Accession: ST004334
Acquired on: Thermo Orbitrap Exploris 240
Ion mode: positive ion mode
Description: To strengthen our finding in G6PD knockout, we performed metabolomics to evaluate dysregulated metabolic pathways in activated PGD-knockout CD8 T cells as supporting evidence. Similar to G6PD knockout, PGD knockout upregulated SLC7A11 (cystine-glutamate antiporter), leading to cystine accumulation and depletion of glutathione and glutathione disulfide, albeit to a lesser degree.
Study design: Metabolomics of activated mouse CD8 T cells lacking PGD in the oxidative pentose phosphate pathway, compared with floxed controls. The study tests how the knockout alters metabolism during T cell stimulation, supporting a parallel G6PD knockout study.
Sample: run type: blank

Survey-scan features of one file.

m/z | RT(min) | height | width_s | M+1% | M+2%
205.998 | 7.34 | 4.7e3 | 31 | - | -
270.315 | 7.34 | 4.2e3 | 10 | - | -
344.907 | 7.34 | 4.0e3 | 23 | - | -
250.941 | 7.37 | 1.5e5 | 69 | - | -
298.186 | 7.37 | 2.1e4 | 25 | - | -
303.944 | 7.37 | 9.6e3 | 56 | - | -
280.954 | 7.37 | 7.5e3 | 39 | - | -
207.994 | 7.37 | 4.9e3 | 19 | - | -
226.889 | 7.37 | 4.8e3 | 14 | - | -
176.128 | 7.40 | 3.2e4 | 12 | - | -
305.942 | 7.40 | 1.2e4 | 49 | - | -
222.912 | 7.40 | 6.7e3 | 62 | - | -
202.926 | 7.40 | 4.5e3 | 25 | - | -
124.075 | 7.40 | 3.6e3 | 20 | - | -
275.117 | 7.40 | 3.5e3 | 20 | - | -
146.976 | 7.44 | 5.5e3 | 76 | - | -
379.846 | 7.44 | 5.2e3 | 48 | - | -
261.905 | 7.44 | 5.0e3 | 33 | - | -
146.984 | 7.44 | 5.0e3 | 29 | - | -
157.079 | 7.44 | 4.7e3 | 25 | - | -
240.188 | 7.44 | 3.6e3 | 31 | - | -
614.483 | 7.44 | 3.2e3 | 31 | - | -
375.850 | 7.47 | 5.6e3 | 43 | - | -
316.196 | 7.47 | 4.4e3 | 14 | - | -
307.940 | 7.47 | 4.3e3 | 25 | - | -
209.138 | 7.47 | 3.6e3 | 22 | - | -
185.895 | 7.47 | 3.2e3 | 10 | - | -
254.937 | 7.50 | 2.0e4 | 68 | - | -
182.190 | 7.50 | 1.4e4 | 18 | - | -
377.848 | 7.50 | 8.8e3 | 62 | - | -
292.876 | 7.50 | 5.6e3 | 47 | - | -
181.038 | 7.50 | 5.1e3 | 35 | - | -
190.039 | 7.50 | 4.6e3 | 45 | - | -
312.105 | 7.50 | 4.0e3 | 12 | - | -
325.187 | 7.50 | 3.7e3 | 21 | - | -
215.003 | 7.50 | 3.4e3 | 14 | - | -
142.159 | 7.53 | 7.9e3 | 10 | - | -
257.015 | 7.53 | 4.8e3 | 58 | - | -
404.209 | 7.53 | 3.8e3 | 18 | - | -
268.970 | 7.53 | 3.6e3 | 19 | - | -
